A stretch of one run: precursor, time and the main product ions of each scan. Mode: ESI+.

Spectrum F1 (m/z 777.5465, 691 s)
strong (>30%): 777.549
medium (5-30%): 184.072 365.267 391.280 435.270 436.278 480.268 693.992
weak (<5%): 181.087 238.253 366.271 392.285 493.386 541.948 561.970 606.398 774.551 775.548

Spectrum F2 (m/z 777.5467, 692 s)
strong (>30%): 777.550
medium (5-30%): 238.252 365.267 391.281 435.270 436.278 693.996 774.524 774.589
weak (<5%): 151.073 171.084 184.073 366.267 392.292 560.372 736.038 739.580 756.542

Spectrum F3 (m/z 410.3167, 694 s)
strong (>30%): 151.073 410.315
medium (5-30%): 83.084 109.102 121.099 135.117 147.117 150.067 152.079 163.072 163.149 165.092 189.092 191.106 203.178 206.126 218.123 273.182

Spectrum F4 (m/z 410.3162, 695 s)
strong (>30%): 151.073 191.107 410.315
medium (5-30%): 81.069 95.082 109.100 121.103 123.118 150.065 152.117 175.148 189.090 217.121 218.124 273.183 365.183 386.417 393.334

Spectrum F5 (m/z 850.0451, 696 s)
strong (>30%): 807.999 850.051
medium (5-30%): 184.069 187.151 245.935 383.280 451.958 471.953 563.949 655.962 675.979 809.001
weak (<5%): 87.045 393.234 486.368 763.429 847.568 847.620

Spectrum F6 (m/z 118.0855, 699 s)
strong (>30%): 118.086
medium (5-30%): 94.945

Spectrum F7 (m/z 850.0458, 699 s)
strong (>30%): 807.997
medium (5-30%): 204.083 248.918 264.275 286.071 340.331 437.752 466.243 507.270 535.267 543.972 589.495 617.496 734.542 809.009 847.521 847.596 850.054

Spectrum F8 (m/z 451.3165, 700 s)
strong (>30%): 155.011 183.041
medium (5-30%): 81.079 97.103 98.986 125.132 127.014 187.073 249.267 255.989 325.313 335.218 337.226 404.702 440.297 448.300 449.340 451.315

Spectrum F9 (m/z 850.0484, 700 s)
strong (>30%): 808.000 850.050
medium (5-30%): 204.087 264.268 424.193 487.112 505.076 543.949 563.966 668.578 675.975 695.986 809.004 810.015 847.530 847.571
weak (<5%): 310.278 451.949

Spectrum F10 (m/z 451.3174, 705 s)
strong (>30%): 155.009 183.038
medium (5-30%): 85.102 91.057 97.110 99.079 131.090 147.115 167.067 167.184 184.125 201.052 344.971 401.761 431.231 432.373 445.813 448.379

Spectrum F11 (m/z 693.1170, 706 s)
strong (>30%): 693.119
medium (5-30%): 420.989 550.513 551.529 552.539 553.533 689.484 691.380 691.481 691.533
weak (<5%): 95.087 241.195 305.242 506.083 655.131 689.535 690.487 690.531

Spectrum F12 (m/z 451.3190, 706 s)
strong (>30%): 155.009 183.040 431.348 449.341 451.314
medium (5-30%): 85.064 98.982 111.118 127.013 153.049 167.064 168.064 325.297 380.323 418.151 436.425 449.073 449.198

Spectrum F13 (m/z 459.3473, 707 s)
strong (>30%): 459.344
medium (5-30%): 107.084 121.102 165.085 438.431 457.275 457.336
weak (<5%): 85.103 95.083 153.056 171.073 179.101 207.148 238.086 252.006 419.844 439.339 456.916

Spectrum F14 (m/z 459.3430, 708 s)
strong (>30%): 459.344
medium (5-30%): 457.324
weak (<5%): 127.040 133.101 133.972 148.084 162.999 167.011 177.093 207.175 230.165 243.147 279.905 317.325 425.785 442.341 445.359 456.745

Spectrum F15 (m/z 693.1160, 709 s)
strong (>30%): 693.117
medium (5-30%): 550.516 552.540 689.532 691.458
weak (<5%): 121.100 144.064 167.051 223.062 299.062 300.063 355.264 357.274 413.260 655.119 656.128 690.542 691.519

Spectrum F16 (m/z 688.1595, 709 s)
strong (>30%): 299.065 347.253 361.239 400.980 415.036 505.092 550.527 653.121 685.512 686.504
medium (5-30%): 117.092 200.125 225.046 418.990 419.992 431.079 436.259 670.524

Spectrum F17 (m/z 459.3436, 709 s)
strong (>30%): 457.325 459.347
medium (5-30%): 123.076 133.103 397.375
weak (<5%): 109.102 151.151 173.914 175.137 215.178 224.994 239.168 252.298 281.900 316.683 351.278 419.369 443.351

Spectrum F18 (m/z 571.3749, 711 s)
strong (>30%): 571.375
medium (5-30%): 87.044 149.096 215.171 283.099 365.178 366.177 371.100 401.395 433.232 434.246 453.942 503.296 555.401 568.435 568.566 569.433 569.568

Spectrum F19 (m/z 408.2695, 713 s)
strong (>30%): 387.753 388.256
medium (5-30%): 130.160 139.036 202.027 284.296 326.030 337.183 337.735 386.999 387.029 388.752 389.255 395.340 396.757 399.270 406.333 408.268

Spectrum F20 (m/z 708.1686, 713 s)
strong (>30%): 184.072 708.170
medium (5-30%): 87.045 145.084 157.122 175.134 276.197 285.005 300.067 357.071 361.030 374.100 375.090 538.513 705.501 705.583 706.441 706.521

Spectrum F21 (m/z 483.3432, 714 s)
strong (>30%): 483.343
medium (5-30%): 437.336 441.292 468.321
weak (<5%): 97.091 198.976 203.018 205.167 228.110 232.136 268.077 313.270 352.339 442.286 442.312 463.391 465.334 467.329

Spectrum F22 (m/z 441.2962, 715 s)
strong (>30%): 441.299
medium (5-30%): 84.081 85.099 87.044 149.131 155.009 167.040 167.177 169.014 224.164 242.239 282.076 297.166 299.265 395.415 401.289 436.754 439.324

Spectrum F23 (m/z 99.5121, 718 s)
strong (>30%): 89.002 97.009 98.006 99.514
medium (5-30%): 89.455

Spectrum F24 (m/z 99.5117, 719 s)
strong (>30%): 88.007 97.009
medium (5-30%): 74.935 98.010

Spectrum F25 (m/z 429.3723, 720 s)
strong (>30%): 81.071 133.105 164.151 165.090 177.090 253.200 427.302 427.345
medium (5-30%): 109.068 121.068 166.096 191.109 197.132 228.079 271.196 285.231 345.285 398.219

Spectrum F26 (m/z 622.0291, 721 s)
strong (>30%): 622.028
medium (5-30%): 121.102 161.093 279.236 315.161 319.220 327.294 331.953 351.948 556.441 558.008 601.478 605.524 619.358 619.471 620.367 620.430 620.497

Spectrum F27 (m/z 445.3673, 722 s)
strong (>30%): 83.085 139.075 307.297 445.369
medium (5-30%): 81.068 95.084 125.131 137.059 137.130 139.148 165.087 179.067 193.083 289.289 290.299 417.367 427.354 443.313

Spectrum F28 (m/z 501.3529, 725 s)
strong (>30%): 501.355
medium (5-30%): 81.069 108.019 163.118 168.033 173.082 174.991 185.088 201.089 218.049 283.277 364.010 375.320 387.309 483.343 498.485 499.327 499.498

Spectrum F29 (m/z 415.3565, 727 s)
strong (>30%): 149.024 151.074 177.094 191.107
medium (5-30%): 123.080 135.079 137.131 152.075 154.993 170.119 173.096 187.112 192.102 205.125 216.128 310.012 391.766 413.243

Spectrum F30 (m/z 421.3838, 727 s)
strong (>30%): 127.149 149.023 421.387
medium (5-30%): 85.102 97.102 110.928 111.009 133.102 149.135 150.027 163.149 167.029 177.159 223.067 224.071 251.083 275.164 419.321

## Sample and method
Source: Mus musculus
Mass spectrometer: Bruker impact HD (Q-TOF)
Preparation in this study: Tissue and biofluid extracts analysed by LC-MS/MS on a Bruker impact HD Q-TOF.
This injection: time: embryonic day 17.5; treatment: poly(I:C) (maternal immune stimulation); material: feces
Dataset: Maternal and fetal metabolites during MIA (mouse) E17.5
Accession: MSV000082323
